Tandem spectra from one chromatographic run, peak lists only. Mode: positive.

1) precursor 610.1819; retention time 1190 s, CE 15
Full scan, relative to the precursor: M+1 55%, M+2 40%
355.0695 <100>, 266.9989 <68>, 281.0509 <53>, 221.0842 <52>, 356.0697 <31>, 400.9851 <27>, 357.0670 <17>, 267.9991 <16>, 147.0647 <11>, 415.0347 <10>, 149.0446 <8>, 282.0508 <8>, 283.0491 <7>, 268.9956 <7>

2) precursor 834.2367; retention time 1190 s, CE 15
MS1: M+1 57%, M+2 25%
281.0506 <100>, 355.0692 <79>, 356.0708 <62>, 221.0838 <62>, 282.0518 <44>, 283.0473 <37>, 341.0171 <32>, 266.9977 <27>, 357.0651 <26>, 147.0664 <25>, 834.2311 <23>, 357.0746 <20>, 267.0057 <20>, 223.0818 <19>

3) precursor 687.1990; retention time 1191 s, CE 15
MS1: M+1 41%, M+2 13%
343.0171 <100>, 431.0868 <60>, 342.0169 <60>, 221.0843 <58>, 147.0657 <37>, 341.0138 <37>, 341.0221 <35>, 268.9961 <31>, 209.0319 <28>, 344.0193 <26>, 345.0174 <26>, 207.0353 <25>, 267.9962 <24>, 281.0477 <21>

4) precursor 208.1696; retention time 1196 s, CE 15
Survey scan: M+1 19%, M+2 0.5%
208.1699 <100>, 192.1383 <81>, 178.1222 <56>, 193.1453 <54>, 176.1088 <20>, 177.1138 <15>, 162.0921 <12>, 179.1255 <8>, 163.1000 <7>, 194.1504 <5>, 136.0750 <4>, 149.0835 <4>, 123.0676 <4>, 177.1228 <4>

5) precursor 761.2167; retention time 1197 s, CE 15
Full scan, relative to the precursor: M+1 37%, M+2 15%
281.0533 <100>, 282.0536 <91>, 281.0472 <62>, 343.0167 <60>, 147.0668 <59>, 283.0455 <54>, 341.0217 <41>, 148.0685 <36>, 283.0542 <36>, 284.0499 <34>, 356.0700 <33>, 342.0166 <33>, 761.2194 <32>, 207.0335 <26>

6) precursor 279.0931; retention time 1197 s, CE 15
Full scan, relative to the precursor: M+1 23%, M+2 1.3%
201.0466 <100>, 279.0920 <67>, 174.0479 <18>, 202.0506 <13>, 173.0531 <13>, 121.9573 <12>, 171.0362 <12>, 154.0775 <8>, 183.0358 <7>, 265.0177 <6>, 179.0021 <4>, 248.9887 <4>, 129.0719 <4>, 218.1564 <4>

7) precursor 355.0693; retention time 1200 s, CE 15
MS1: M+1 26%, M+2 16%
267.0027 <100>, 250.9692 <77>, 340.1895 <76>, 266.9962 <71>, 325.9798 <61>, 267.9992 <58>, 251.9691 <51>, 328.2074 <49>, 267.9931 <49>, 266.0192 <42>, 326.9653 <41>, 310.3137 <39>, 312.1519 <39>, 169.0945 <34>

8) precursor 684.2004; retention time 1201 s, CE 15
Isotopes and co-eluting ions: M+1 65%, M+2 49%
341.0176 <100>, 429.0884 <53>, 221.0844 <39>, 207.0327 <36>, 355.0694 <36>, 342.0170 <34>, 147.0660 <27>, 266.9994 <27>, 281.0509 <25>, 430.0890 <22>, 343.0164 <19>, 400.9808 <14>, 324.9886 <12>, 356.0691 <11>

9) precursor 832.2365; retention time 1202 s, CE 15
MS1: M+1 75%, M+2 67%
355.0695 <100>, 281.0511 <74>, 266.9989 <35>, 221.0844 <35>, 147.0666 <26>, 356.0698 <22>, 341.0189 <20>, 357.0691 <17>, 832.2355 <14>, 282.0485 <11>, 207.0335 <11>, 282.0547 <11>, 415.0364 <10>, 283.0490 <10>

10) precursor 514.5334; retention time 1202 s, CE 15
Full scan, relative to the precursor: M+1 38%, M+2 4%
514.5374 <100>, 422.4716 <76>, 514.5272 <69>, 240.2666 <30>, 423.4690 <16>, 240.2733 <9>, 424.4798 <7>, 241.2702 <6>, 142.0903 <5>, 368.9924 <5>, 423.7068 <4>, 221.1373 <4>, 496.3580 <3>, 226.2486 <3>

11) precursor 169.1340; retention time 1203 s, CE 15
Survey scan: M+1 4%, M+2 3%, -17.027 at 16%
153.0660 <100>, 132.1015 <89>, 143.0840 <86>, 124.1104 <83>, 128.0173 <83>, 169.1347 <83>, 111.0545 <75>, 135.0899 <72>, 153.1394 <67>, 140.0528 <64>, 151.0884 <64>, 106.0677 <53>, 127.0953 <53>, 140.0406 <47>

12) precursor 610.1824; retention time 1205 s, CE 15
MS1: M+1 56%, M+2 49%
355.0689 <100>, 281.0509 <73>, 267.0000 <72>, 221.0846 <50>, 356.0695 <39>, 282.0505 <29>, 147.0657 <27>, 268.0001 <23>, 400.9841 <19>, 326.9649 <13>, 357.0628 <13>, 357.0712 <12>, 283.0446 <7>, 268.9974 <7>

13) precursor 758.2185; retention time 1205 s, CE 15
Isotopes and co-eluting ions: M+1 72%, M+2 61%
281.0511 <100>, 341.0175 <46>, 221.0838 <37>, 147.0661 <30>, 282.0512 <25>, 326.9644 <19>, 355.0703 <19>, 342.0192 <16>, 266.9988 <14>, 415.0349 <14>, 429.0884 <13>, 207.0351 <11>, 207.0304 <11>, 503.1098 <11>

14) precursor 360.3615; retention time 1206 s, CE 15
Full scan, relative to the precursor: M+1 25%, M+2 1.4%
360.3611 <100>, 268.3001 <86>, 164.8558 <29>, 269.3029 <20>, 119.0304 <18>, 119.0854 <12>, 270.3091 <3>, 348.0658 <3>, 326.9868 <3>, 175.0232 <2>, 220.0617 <2>, 271.2233 <2>, 295.1603 <2>, 300.2472 <2>

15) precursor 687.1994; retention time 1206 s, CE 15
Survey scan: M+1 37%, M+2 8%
341.0165 <100>, 343.0202 <62>, 431.0858 <54>, 343.0114 <47>, 223.0805 <39>, 207.0321 <39>, 147.0655 <37>, 342.0233 <36>, 221.0850 <31>, 344.0210 <30>, 357.0682 <26>, 268.9944 <25>, 687.2046 <23>, 355.0691 <23>

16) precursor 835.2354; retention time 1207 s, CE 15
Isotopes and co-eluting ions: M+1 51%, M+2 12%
281.0526 <100>, 355.0697 <75>, 282.0527 <52>, 356.0683 <50>, 357.0701 <39>, 266.9971 <39>, 222.0833 <26>, 147.0646 <25>, 221.0823 <25>, 283.0529 <24>, 343.0155 <21>, 283.0435 <18>, 357.0598 <18>, 835.2285 <17>

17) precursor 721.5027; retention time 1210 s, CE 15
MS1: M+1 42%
721.5040 <100>, 346.2059 <65>, 112.8955 <64>, 425.9043 <48>, 672.7243 <45>, 341.8802 <43>, 550.3085 <41>, 133.0822 <38>, 210.2246 <38>, 200.1239 <37>, 340.7964 <35>, 303.2882 <33>, 396.7795 <33>, 507.4306 <33>

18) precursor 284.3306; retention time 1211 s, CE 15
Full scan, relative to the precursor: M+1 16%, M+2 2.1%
284.3310 <100>, 117.0511 <36>, 274.2012 <8>, 268.2970 <6>, 173.0684 <5>, 131.0676 <4>, 129.1652 <3>, 251.9701 <3>, 250.9698 <3>, 185.0578 <3>, 225.9200 <3>, 214.1228 <3>, 226.1270 <3>, 196.9754 <2>

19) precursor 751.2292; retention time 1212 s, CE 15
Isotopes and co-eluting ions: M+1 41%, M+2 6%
474.3793 <100>, 233.1076 <85>, 237.1584 <61>, 509.4569 <54>, 112.8985 <54>, 126.0924 <54>, 479.4995 <53>, 133.0881 <47>, 744.2540 <46>, 446.5253 <42>, 553.7275 <42>, 616.8029 <42>, 497.3866 <40>, 500.1513 <40>

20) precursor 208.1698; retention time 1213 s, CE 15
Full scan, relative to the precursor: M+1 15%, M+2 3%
192.1379 <100>, 208.1693 <78>, 193.1458 <45>, 178.1231 <33>, 162.0913 <17>, 176.1084 <16>, 177.1151 <15>, 176.1044 <7>, 178.1163 <6>, 179.1270 <4>, 194.1506 <4>, 165.1193 <4>, 193.1698 <4>, 151.0981 <4>

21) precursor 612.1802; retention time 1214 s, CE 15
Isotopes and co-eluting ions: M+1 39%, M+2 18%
266.9984 <100>, 356.0706 <76>, 221.0849 <54>, 267.9988 <44>, 355.0715 <44>, 357.0699 <43>, 283.0520 <39>, 281.0468 <39>, 358.0674 <35>, 268.9989 <27>, 402.9843 <26>, 401.9783 <26>, 282.0534 <24>, 147.0671 <23>

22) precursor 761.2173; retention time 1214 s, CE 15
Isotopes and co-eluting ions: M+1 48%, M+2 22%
281.0513 <100>, 282.0493 <94>, 283.0473 <83>, 341.0125 <48>, 341.0201 <37>, 284.0467 <37>, 431.0814 <36>, 222.0837 <35>, 342.0213 <32>, 147.0701 <31>, 357.0688 <31>, 147.0644 <30>, 328.9653 <30>, 417.0414 <29>

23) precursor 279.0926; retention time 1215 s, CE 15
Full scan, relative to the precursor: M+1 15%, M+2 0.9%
201.0457 <100>, 279.0914 <53>, 201.0501 <34>, 173.0514 <15>, 202.0459 <12>, 202.0538 <9>, 183.0342 <9>, 154.0813 <8>, 141.0712 <6>, 171.0373 <6>, 128.0636 <6>, 123.0000 <6>, 133.0210 <5>, 248.9938 <5>

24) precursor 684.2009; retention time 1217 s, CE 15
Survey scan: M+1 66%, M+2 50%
341.0172 <100>, 429.0884 <53>, 221.0843 <49>, 355.0698 <44>, 342.0185 <33>, 147.0664 <28>, 266.9999 <25>, 281.0500 <24>, 207.0353 <23>, 430.0873 <23>, 207.0305 <19>, 343.0180 <18>, 684.2077 <15>, 324.9861 <12>

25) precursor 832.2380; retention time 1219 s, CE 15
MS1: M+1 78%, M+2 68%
355.0696 <100>, 281.0502 <62>, 221.0840 <45>, 267.0001 <31>, 341.0176 <23>, 356.0727 <22>, 282.0519 <20>, 207.0332 <20>, 357.0667 <17>, 147.0662 <16>, 356.0650 <15>, 832.2357 <13>, 415.0345 <11>, 283.0508 <9>

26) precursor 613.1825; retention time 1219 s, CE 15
358.0701 <100>, 356.0710 <85>, 357.0714 <83>, 281.0503 <81>, 357.0626 <81>, 221.0864 <71>, 355.0689 <59>, 283.0476 <52>, 282.0507 <43>, 268.9990 <43>, 222.0876 <37>, 267.0010 <34>, 284.0465 <33>, 613.1821 <31>

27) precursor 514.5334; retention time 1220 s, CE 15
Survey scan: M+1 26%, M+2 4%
514.5327 <100>, 422.4726 <43>, 240.2699 <27>, 423.4755 <15>, 226.2538 <8>, 241.2733 <5>, 100.1123 <5>, 112.8985 <5>, 293.7868 <4>, 426.4429 <3>, 471.2708 <3>, 241.7986 <3>, 355.2697 <3>, 160.9036 <2>

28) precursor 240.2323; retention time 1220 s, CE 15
240.2334 <100>, 213.1014 <61>, 124.0613 <45>, 112.0776 <43>, 180.1725 <33>, 198.1065 <31>, 199.0975 <27>, 154.1586 <22>, 136.0747 <21>, 158.9770 <21>, 182.0745 <21>, 212.1024 <16>, 172.1151 <16>, 216.0743 <15>

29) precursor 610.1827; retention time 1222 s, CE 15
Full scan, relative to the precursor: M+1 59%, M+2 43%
355.0697 <100>, 266.9988 <84>, 281.0504 <43>, 356.0700 <31>, 221.0876 <27>, 147.0662 <23>, 400.9827 <22>, 221.0812 <20>, 266.1908 <16>, 268.9958 <14>, 415.0379 <12>, 326.9640 <11>, 268.0032 <10>, 357.0652 <10>

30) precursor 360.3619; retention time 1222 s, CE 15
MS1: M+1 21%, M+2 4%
360.3611 <100>, 268.2968 <51>, 268.3039 <27>, 269.3021 <14>, 270.3112 <4>, 145.0910 <3>, 136.1116 <2>, 149.0228 <2>, 285.1174 <2>, 293.1683 <2>, 249.1474 <2>, 258.2755 <2>, 188.1473 <2>, 326.9777 <2>

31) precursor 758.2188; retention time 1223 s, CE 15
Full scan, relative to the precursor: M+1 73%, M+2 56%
281.0502 <100>, 282.0508 <29>, 221.0845 <29>, 341.0203 <28>, 147.0661 <26>, 207.0321 <24>, 341.0124 <19>, 326.9656 <17>, 429.0863 <17>, 355.0691 <16>, 415.0384 <14>, 342.0184 <12>, 758.2202 <12>, 283.0509 <11>

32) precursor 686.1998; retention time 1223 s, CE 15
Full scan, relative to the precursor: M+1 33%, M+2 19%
343.0152 <100>, 341.0195 <98>, 342.0186 <93>, 357.0665 <56>, 207.0322 <55>, 147.0668 <42>, 221.0854 <39>, 429.0901 <37>, 431.0820 <37>, 355.0685 <33>, 282.0524 <31>, 341.0112 <28>, 430.0945 <25>, 209.0274 <25>

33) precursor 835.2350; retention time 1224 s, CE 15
281.0500 <100>, 355.0698 <82>, 221.0835 <66>, 356.0739 <60>, 282.0488 <55>, 835.2389 <51>, 357.0719 <48>, 357.0610 <43>, 147.0647 <41>, 341.0160 <39>, 223.0850 <37>, 266.9990 <35>, 283.0489 <35>, 328.9641 <30>

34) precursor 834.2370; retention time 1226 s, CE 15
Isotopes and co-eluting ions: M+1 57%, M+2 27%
281.0497 <100>, 355.0684 <99>, 282.0506 <62>, 283.0499 <58>, 357.0664 <57>, 221.0838 <47>, 356.0660 <46>, 147.0674 <34>, 266.9970 <33>, 356.0750 <32>, 834.2296 <30>, 341.0205 <29>, 222.0834 <21>, 267.9991 <21>

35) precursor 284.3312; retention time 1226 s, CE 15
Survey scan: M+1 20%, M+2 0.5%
284.3305 <100>, 142.1215 <4>, 205.1750 <4>, 134.0992 <3>, 250.9650 <3>, 253.9454 <3>, 124.1111 <3>, 200.1010 <3>, 259.2162 <2>, 204.1325 <2>, 155.0586 <2>, 271.1378 <2>, 201.1379 <2>, 154.0720 <2>

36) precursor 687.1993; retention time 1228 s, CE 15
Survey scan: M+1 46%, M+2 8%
341.0165 <100>, 342.0170 <81>, 343.0200 <71>, 221.0838 <61>, 357.0661 <56>, 358.0714 <56>, 343.0106 <50>, 687.1976 <37>, 147.0670 <37>, 355.0735 <35>, 431.0786 <35>, 344.0182 <34>, 281.0514 <33>, 431.0904 <31>

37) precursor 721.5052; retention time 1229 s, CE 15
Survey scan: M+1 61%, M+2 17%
112.8970 <100>, 437.3602 <95>, 721.5089 <94>, 229.1523 <93>, 176.8751 <88>, 112.0773 <78>, 610.0311 <71>, 465.3749 <62>, 168.1365 <60>, 693.6024 <60>, 352.7377 <59>, 372.6563 <57>, 618.4095 <57>, 384.2821 <55>

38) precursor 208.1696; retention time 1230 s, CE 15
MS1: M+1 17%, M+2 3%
192.1384 <100>, 208.1704 <99>, 193.1455 <68>, 178.1220 <44>, 176.1074 <28>, 162.0917 <17>, 177.1152 <13>, 179.1218 <8>, 136.0742 <7>, 151.0984 <7>, 135.0668 <6>, 194.1480 <5>, 179.1305 <4>, 165.1126 <4>

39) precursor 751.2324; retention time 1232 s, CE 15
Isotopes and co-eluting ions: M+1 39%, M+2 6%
176.8754 <100>, 185.1049 <91>, 532.9880 <84>, 724.6265 <78>, 477.7036 <76>, 267.2668 <75>, 524.4425 <75>, 169.0846 <69>, 391.1984 <67>, 556.4892 <61>, 359.9009 <50>, 580.2926 <50>, 474.3835 <50>, 209.1190 <49>

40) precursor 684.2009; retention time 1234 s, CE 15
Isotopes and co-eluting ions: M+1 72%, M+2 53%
341.0173 <100>, 429.0885 <43>, 207.0322 <35>, 221.0838 <35>, 342.0181 <32>, 281.0509 <26>, 266.9991 <26>, 355.0687 <25>, 147.0659 <24>, 343.0168 <21>, 430.0901 <13>, 400.9844 <13>, 267.9995 <12>, 324.9861 <10>

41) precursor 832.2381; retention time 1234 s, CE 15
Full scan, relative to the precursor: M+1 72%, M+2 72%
355.0690 <100>, 281.0510 <64>, 221.0838 <43>, 356.0697 <33>, 282.0498 <27>, 341.0168 <23>, 266.9978 <22>, 147.0656 <16>, 832.2380 <16>, 357.0670 <14>, 222.0839 <10>, 283.0500 <9>, 207.0354 <7>, 416.0348 <7>

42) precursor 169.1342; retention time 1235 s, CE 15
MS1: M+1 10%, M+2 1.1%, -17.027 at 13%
156.8318 <100>, 145.0730 <46>, 167.0745 <42>, 169.1375 <32>, 151.0837 <26>, 107.0852 <24>, 127.0846 <21>, 140.0486 <19>, 125.0448 <16>, 131.0701 <15>, 155.1179 <15>, 111.0544 <14>

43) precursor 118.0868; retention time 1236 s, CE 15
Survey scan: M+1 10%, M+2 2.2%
118.0869 <100>, 106.6822 <50>

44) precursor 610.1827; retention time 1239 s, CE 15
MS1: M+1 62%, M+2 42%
355.0686 <100>, 266.9991 <82>, 281.0512 <59>, 221.0839 <53>, 356.0683 <44>, 147.0655 <26>, 282.0495 <19>, 400.9831 <18>, 357.0697 <18>, 401.9825 <13>, 268.9955 <11>, 207.0316 <9>, 268.0026 <8>, 222.0824 <8>

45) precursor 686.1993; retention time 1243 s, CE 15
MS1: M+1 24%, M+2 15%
341.0168 <100>, 431.0854 <71>, 207.0330 <53>, 221.0842 <43>, 343.0187 <40>, 429.0854 <33>, 430.0895 <32>, 266.9984 <31>, 343.0087 <31>, 342.0209 <30>, 357.0674 <27>, 147.0667 <24>, 342.0100 <24>, 432.0863 <23>

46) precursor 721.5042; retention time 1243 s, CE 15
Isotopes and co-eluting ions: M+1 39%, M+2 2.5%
721.4969 <100>, 287.7872 <98>, 583.2245 <92>, 536.3574 <80>, 224.8274 <71>, 114.8911 <62>, 308.3255 <59>, 370.3001 <58>, 112.8963 <57>, 226.8250 <57>, 311.2909 <54>, 567.4976 <53>, 283.1310 <49>, 499.1477 <49>

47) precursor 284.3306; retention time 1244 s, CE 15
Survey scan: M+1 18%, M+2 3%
284.3272 <100>, 210.1317 <53>, 266.9991 <14>, 250.9671 <7>, 162.0931 <6>, 131.0862 <5>, 199.1345 <4>, 234.7762 <3>, 191.9255 <3>, 148.9897 <3>, 151.1541 <3>, 186.1226 <3>, 196.9753 <3>, 148.0044 <3>

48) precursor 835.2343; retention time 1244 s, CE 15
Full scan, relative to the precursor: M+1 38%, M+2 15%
282.0521 <100>, 221.0840 <94>, 356.0677 <91>, 355.0704 <85>, 281.0522 <80>, 266.9981 <69>, 357.0650 <66>, 222.0827 <37>, 401.9822 <33>, 343.0173 <31>, 432.0894 <31>, 149.0453 <31>, 357.0740 <30>, 283.0477 <27>

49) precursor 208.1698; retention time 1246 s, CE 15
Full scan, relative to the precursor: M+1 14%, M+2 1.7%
192.1384 <100>, 208.1696 <96>, 193.1457 <60>, 178.1228 <49>, 176.1060 <27>, 162.0917 <22>, 177.1128 <20>, 163.0969 <9>, 179.1288 <5>, 165.1135 <5>, 151.0994 <4>, 193.1706 <4>, 136.0735 <3>, 150.0959 <3>

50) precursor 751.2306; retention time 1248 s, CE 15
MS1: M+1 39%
236.1471 <100>, 682.5396 <88>, 541.2532 <82>, 501.6664 <79>, 474.3690 <77>, 372.6704 <75>, 423.2478 <68>, 695.0346 <66>, 176.8698 <60>, 521.4644 <57>, 112.8962 <56>, 523.6395 <55>, 654.1788 <55>, 724.4911 <49>

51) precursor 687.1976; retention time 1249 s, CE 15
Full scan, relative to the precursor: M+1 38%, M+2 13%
343.0141 <100>, 221.0866 <82>, 341.0182 <64>, 147.0644 <51>, 431.0844 <50>, 356.0684 <34>, 343.0228 <34>, 342.0210 <30>, 432.0755 <26>, 355.0691 <26>, 283.0436 <24>, 223.0860 <23>, 283.0538 <23>, 358.0665 <23>

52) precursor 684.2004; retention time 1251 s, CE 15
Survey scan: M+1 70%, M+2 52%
341.0184 <100>, 429.0872 <52>, 221.0847 <44>, 355.0674 <40>, 266.9993 <35>, 207.0324 <33>, 342.0189 <26>, 147.0661 <22>, 281.0522 <22>, 430.0890 <19>, 431.0866 <15>, 343.0156 <13>, 324.9872 <12>, 281.0472 <12>

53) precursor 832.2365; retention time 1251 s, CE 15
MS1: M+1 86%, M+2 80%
355.0684 <100>, 281.0514 <77>, 221.0836 <46>, 266.9990 <34>, 341.0182 <33>, 356.0719 <32>, 207.0329 <21>, 282.0514 <18>, 415.0390 <16>, 357.0669 <15>, 832.2311 <14>, 147.0638 <14>, 326.9642 <13>, 356.0634 <13>

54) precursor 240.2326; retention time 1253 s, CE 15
118.9709 <100>, 177.1489 <56>, 240.2315 <35>, 168.1773 <20>, 197.0958 <14>, 181.1831 <11>, 149.1098 <11>, 227.1679 <11>, 183.0886 <10>, 160.0900 <10>, 172.1092 <10>, 156.1732 <9>, 169.9000 <8>, 223.1879 <8>

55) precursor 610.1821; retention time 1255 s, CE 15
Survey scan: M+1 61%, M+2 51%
355.0708 <100>, 266.9978 <67>, 281.0507 <44>, 221.0835 <41>, 147.0660 <24>, 356.0673 <18>, 400.9846 <17>, 356.0753 <17>, 357.0717 <13>, 222.0831 <11>, 282.0498 <11>, 415.0338 <10>, 268.0029 <10>, 401.9821 <8>

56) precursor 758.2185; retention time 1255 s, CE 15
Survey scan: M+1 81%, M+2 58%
281.0508 <100>, 341.0179 <43>, 282.0505 <30>, 221.0841 <29>, 147.0662 <24>, 326.9668 <18>, 355.0681 <18>, 207.0324 <16>, 283.0492 <15>, 415.0398 <13>, 342.0185 <12>, 266.9983 <12>, 429.0829 <12>, 222.0842 <11>

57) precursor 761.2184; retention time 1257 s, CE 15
281.0505 <100>, 283.0500 <41>, 282.0543 <35>, 761.2126 <33>, 147.0661 <28>, 341.0151 <28>, 221.0813 <25>, 112.8958 <25>, 223.0848 <24>, 355.0653 <22>, 343.0101 <22>, 328.9600 <20>, 282.0468 <19>, 431.0817 <18>

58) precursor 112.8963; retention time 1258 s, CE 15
112.1118 <100>

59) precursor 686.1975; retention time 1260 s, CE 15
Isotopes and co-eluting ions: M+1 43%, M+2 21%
341.0183 <100>, 343.0167 <83>, 431.0843 <51>, 342.0192 <49>, 207.0325 <48>, 221.0848 <34>, 147.0663 <29>, 266.9964 <28>, 402.9802 <25>, 355.0748 <23>, 282.0480 <21>, 357.0636 <21>, 429.0892 <19>, 223.0798 <19>

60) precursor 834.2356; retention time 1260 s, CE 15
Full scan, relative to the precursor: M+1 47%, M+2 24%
355.0681 <100>, 281.0526 <86>, 357.0660 <72>, 221.0842 <71>, 356.0695 <51>, 267.0005 <46>, 281.0461 <42>, 282.0521 <33>, 283.0493 <30>, 267.9972 <29>, 341.0101 <27>, 834.2416 <21>, 208.0289 <21>, 430.0889 <20>

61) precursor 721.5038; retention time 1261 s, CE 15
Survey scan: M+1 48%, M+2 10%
176.8737 <100>, 721.5049 <61>, 576.4295 <50>, 212.8443 <30>, 273.1709 <29>, 255.2301 <27>, 326.3015 <26>, 700.6398 <22>, 497.2735 <21>, 351.7300 <19>, 160.9010 <18>, 417.1844 <18>, 474.6838 <18>, 307.9776 <18>

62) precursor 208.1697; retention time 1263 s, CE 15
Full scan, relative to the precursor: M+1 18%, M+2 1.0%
208.1698 <100>, 192.1385 <84>, 178.1223 <45>, 193.1451 <43>, 162.0909 <17>, 176.1068 <16>, 177.1137 <14>, 163.1019 <8>, 179.1178 <5>, 194.1524 <4>, 136.0747 <4>, 193.1669 <4>, 177.1088 <4>, 138.1183 <4>

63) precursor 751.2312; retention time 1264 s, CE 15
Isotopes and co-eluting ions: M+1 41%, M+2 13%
211.2012 <100>, 236.1490 <62>, 112.8961 <36>, 699.9374 <25>, 334.2059 <20>, 347.7328 <18>, 453.2919 <17>, 219.1355 <16>, 597.1175 <16>, 114.8905 <16>, 261.0670 <15>, 651.4116 <14>, 442.8350 <14>, 372.1231 <14>

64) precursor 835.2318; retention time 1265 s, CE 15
355.0687 <100>, 357.0647 <100>, 281.0516 <57>, 356.0665 <43>, 283.0502 <37>, 147.0637 <35>, 356.0767 <31>, 222.0863 <30>, 282.0506 <27>, 221.0873 <27>, 341.0145 <26>, 343.0138 <26>, 207.0344 <22>, 266.9959 <22>

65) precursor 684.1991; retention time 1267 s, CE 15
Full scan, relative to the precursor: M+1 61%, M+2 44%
341.0171 <100>, 429.0885 <60>, 355.0700 <42>, 342.0176 <39>, 221.0833 <39>, 281.0507 <39>, 266.9984 <38>, 207.0327 <30>, 147.0660 <29>, 430.0863 <25>, 324.9861 <15>, 343.0128 <13>, 400.9850 <12>, 431.0865 <12>

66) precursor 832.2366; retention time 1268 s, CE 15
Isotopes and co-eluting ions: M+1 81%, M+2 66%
355.0698 <100>, 281.0520 <84>, 221.0846 <52>, 266.9976 <27>, 356.0728 <23>, 341.0140 <21>, 282.0516 <21>, 147.0652 <20>, 357.0658 <18>, 207.0331 <16>, 415.0374 <14>, 400.9858 <10>, 342.0157 <10>, 356.0630 <10>

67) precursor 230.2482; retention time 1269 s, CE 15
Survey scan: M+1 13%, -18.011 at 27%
189.0624 <100>, 230.2505 <100>, 186.1083 <60>, 134.9786 <56>, 120.0460 <56>, 173.0857 <54>, 105.0684 <46>, 146.0565 <44>, 189.1410 <44>, 155.0253 <41>, 168.1469 <40>, 204.1714 <36>, 174.0890 <32>, 212.2324 <32>

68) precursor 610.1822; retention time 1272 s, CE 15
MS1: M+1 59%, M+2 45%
355.0677 <100>, 266.9998 <81>, 281.0509 <71>, 221.0853 <54>, 356.0694 <36>, 147.0667 <29>, 268.0007 <27>, 400.9833 <25>, 268.9973 <15>, 357.0659 <14>, 401.9828 <13>, 250.9665 <13>, 222.0845 <12>, 149.0454 <12>

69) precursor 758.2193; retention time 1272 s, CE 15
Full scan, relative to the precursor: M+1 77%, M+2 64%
281.0508 <100>, 341.0183 <45>, 221.0846 <33>, 282.0512 <30>, 147.0661 <23>, 355.0709 <22>, 207.0328 <18>, 415.0344 <16>, 342.0167 <13>, 503.1086 <12>, 267.0006 <11>, 429.0858 <10>, 326.9622 <9>, 758.2122 <8>

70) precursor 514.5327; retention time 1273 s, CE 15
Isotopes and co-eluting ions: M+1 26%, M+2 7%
514.5321 <100>, 422.4720 <47>, 240.2682 <19>, 423.4723 <16>, 422.4601 <7>, 241.2700 <7>, 424.4697 <3>, 109.8477 <2>, 226.2550 <2>, 333.1490 <2>, 422.4460 <2>, 112.8932 <2>, 424.4855 <2>, 112.8971 <2>

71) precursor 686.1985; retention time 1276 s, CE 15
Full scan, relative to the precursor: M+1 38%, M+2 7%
342.0182 <100>, 341.0165 <82>, 343.0164 <77>, 221.0824 <49>, 207.0328 <48>, 431.0830 <43>, 430.0873 <42>, 356.0731 <32>, 266.9997 <29>, 355.0678 <27>, 429.0928 <25>, 281.0500 <23>, 222.0835 <21>, 268.0015 <21>

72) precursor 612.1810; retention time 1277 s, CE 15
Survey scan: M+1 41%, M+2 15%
356.0692 <100>, 357.0681 <91>, 355.0667 <83>, 268.0027 <67>, 401.9871 <52>, 281.0502 <52>, 266.9960 <42>, 221.0830 <42>, 268.9944 <40>, 355.0750 <35>, 282.0512 <34>, 222.0879 <31>, 357.0598 <26>, 147.0669 <25>

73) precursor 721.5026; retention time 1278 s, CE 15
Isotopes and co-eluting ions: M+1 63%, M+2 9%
721.5123 <100>, 160.8998 <67>, 114.8924 <59>, 676.4270 <56>, 398.6768 <54>, 694.5893 <54>, 205.1939 <51>, 112.8944 <47>, 311.2935 <47>, 176.8787 <41>, 273.8041 <41>, 552.3288 <40>, 300.8390 <38>, 354.8636 <38>

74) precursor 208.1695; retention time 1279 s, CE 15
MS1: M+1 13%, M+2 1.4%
192.1388 <100>, 208.1699 <84>, 193.1465 <53>, 178.1223 <52>, 162.0910 <21>, 176.1073 <20>, 177.1145 <16>, 163.0970 <7>, 194.1469 <5>, 165.1169 <5>, 149.0835 <5>, 136.0749 <3>, 150.0856 <3>, 122.0613 <3>

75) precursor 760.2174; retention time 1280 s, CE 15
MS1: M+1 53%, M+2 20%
281.0517 <100>, 283.0475 <46>, 282.0505 <45>, 147.0663 <33>, 221.0830 <28>, 341.0174 <28>, 342.0149 <23>, 222.0844 <22>, 760.2097 <16>, 207.0306 <16>, 326.9629 <13>, 505.1026 <13>, 343.0105 <13>, 355.0701 <12>

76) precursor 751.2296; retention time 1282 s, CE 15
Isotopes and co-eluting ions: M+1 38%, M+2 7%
236.1481 <100>, 112.8968 <60>, 110.1053 <38>, 719.1946 <38>, 564.5516 <38>, 113.1146 <35>, 497.4050 <34>, 114.8940 <33>, 456.4280 <32>, 456.3641 <31>, 600.0827 <31>, 602.4758 <28>, 627.6674 <28>, 639.4126 <28>

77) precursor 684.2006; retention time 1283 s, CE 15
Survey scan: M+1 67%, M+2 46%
341.0165 <100>, 429.0861 <50>, 221.0847 <47>, 355.0688 <43>, 266.9985 <36>, 207.0312 <29>, 281.0496 <27>, 147.0663 <26>, 342.0145 <23>, 430.0836 <17>, 342.0213 <16>, 356.0708 <16>, 324.9860 <14>, 400.9808 <12>

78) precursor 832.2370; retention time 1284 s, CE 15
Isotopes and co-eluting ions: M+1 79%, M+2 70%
355.0688 <100>, 281.0503 <65>, 221.0845 <51>, 356.0691 <33>, 266.9973 <28>, 341.0162 <27>, 147.0642 <18>, 282.0496 <18>, 415.0335 <16>, 326.9648 <13>, 357.0717 <12>, 283.0481 <11>, 429.0869 <11>, 207.0351 <10>

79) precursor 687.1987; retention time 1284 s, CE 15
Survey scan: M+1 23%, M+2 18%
343.0130 <100>, 341.0157 <53>, 342.0172 <42>, 431.0930 <30>, 209.0304 <27>, 281.0483 <24>, 355.0671 <24>, 207.0303 <21>, 283.0507 <21>, 342.0248 <20>, 357.0670 <18>, 266.9964 <17>, 429.0898 <17>, 344.0144 <15>

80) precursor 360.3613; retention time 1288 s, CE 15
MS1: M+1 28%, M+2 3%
360.3605 <100>, 268.2990 <69>, 269.3038 <18>, 119.0867 <8>, 328.9598 <4>, 225.9101 <4>, 131.9205 <3>, 217.9213 <3>, 265.1397 <3>, 129.1738 <3>, 214.1294 <3>, 282.1706 <3>, 125.0990 <3>, 344.1398 <3>

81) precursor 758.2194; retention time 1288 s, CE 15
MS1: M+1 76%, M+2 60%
281.0508 <100>, 341.0159 <32>, 147.0660 <31>, 221.0848 <27>, 282.0499 <22>, 207.0336 <22>, 266.9986 <17>, 326.9645 <16>, 355.0688 <15>, 758.2158 <12>, 283.0467 <12>, 503.1045 <11>, 342.0195 <10>, 282.0575 <10>

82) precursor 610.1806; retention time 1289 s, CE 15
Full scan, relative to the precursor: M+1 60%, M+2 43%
355.0692 <100>, 266.9976 <74>, 221.0854 <51>, 356.0694 <48>, 281.0487 <37>, 357.0689 <23>, 147.0674 <22>, 400.9836 <22>, 281.0558 <16>, 282.0497 <15>, 222.0838 <13>, 268.9938 <9>, 265.0190 <9>, 326.9644 <8>

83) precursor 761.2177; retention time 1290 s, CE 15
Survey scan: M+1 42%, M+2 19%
281.0524 <100>, 282.0512 <71>, 283.0464 <52>, 207.0323 <37>, 327.9661 <34>, 342.0183 <22>, 343.0179 <22>, 221.0809 <22>, 147.0661 <22>, 761.2155 <22>, 417.0303 <20>, 223.0858 <19>, 341.0143 <18>, 343.0089 <18>

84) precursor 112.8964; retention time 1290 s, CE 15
105.2992 <100>, 105.3407 <5>

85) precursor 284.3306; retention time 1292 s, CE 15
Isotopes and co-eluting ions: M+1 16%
284.3310 <100>, 199.1190 <5>, 171.1130 <4>, 228.1525 <4>, 190.1416 <3>, 224.9361 <3>, 174.0737 <3>, 241.2327 <3>, 224.1122 <3>, 165.0629 <3>, 240.2289 <3>, 251.2003 <3>, 110.0984 <2>, 245.2052 <2>

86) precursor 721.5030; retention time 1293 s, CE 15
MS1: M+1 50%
721.4966 <100>, 227.2021 <64>, 693.5769 <51>, 629.4978 <44>, 125.0963 <43>, 495.7588 <36>, 535.3871 <34>, 176.8726 <33>, 499.1462 <32>, 112.0770 <31>, 536.4600 <31>, 176.8785 <30>, 300.8673 <30>, 178.8879 <29>

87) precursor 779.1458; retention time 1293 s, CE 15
779.1465 <100>, 122.9368 <19>, 604.4060 <19>, 160.9030 <14>, 440.8737 <13>, 753.5011 <12>, 504.6550 <11>, 614.2369 <11>, 762.7488 <11>, 727.8980 <10>, 669.2986 <10>, 114.8953 <10>, 312.0665 <9>, 746.2765 <9>

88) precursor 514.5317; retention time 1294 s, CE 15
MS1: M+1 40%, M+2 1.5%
514.5323 <100>, 240.2689 <46>, 422.4734 <25>, 422.4655 <23>, 423.4748 <15>, 241.2719 <7>, 215.1273 <4>, 227.2546 <3>, 463.1493 <3>, 226.2527 <3>, 263.1710 <2>, 497.2665 <2>, 357.2278 <2>, 226.2703 <2>

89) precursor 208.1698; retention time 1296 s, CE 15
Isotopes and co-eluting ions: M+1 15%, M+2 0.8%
192.1389 <100>, 208.1692 <99>, 193.1449 <65>, 178.1223 <41>, 162.0915 <25>, 176.1077 <25>, 177.1169 <13>, 179.1258 <11>, 194.1501 <5>, 149.0822 <5>, 165.1135 <4>, 165.1202 <4>, 148.0761 <3>, 151.0968 <3>

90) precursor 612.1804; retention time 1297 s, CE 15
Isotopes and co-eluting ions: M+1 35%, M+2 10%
357.0679 <100>, 356.0711 <78>, 266.9988 <74>, 355.0673 <67>, 268.9962 <67>, 221.0851 <66>, 281.0511 <65>, 222.0850 <43>, 128.8317 <37>, 282.0548 <37>, 268.0042 <29>, 267.9954 <27>, 402.9820 <26>, 283.0534 <24>

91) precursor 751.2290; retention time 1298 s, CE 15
698.5554 <100>, 114.8920 <89>, 236.1503 <75>, 180.8733 <66>, 112.8965 <65>, 119.0858 <65>, 176.8774 <55>, 719.6855 <54>, 381.9027 <53>, 495.4427 <52>, 545.1157 <51>, 452.2554 <48>, 519.1765 <47>, 141.1111 <46>

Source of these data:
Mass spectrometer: Waters SYNAPT G2-S
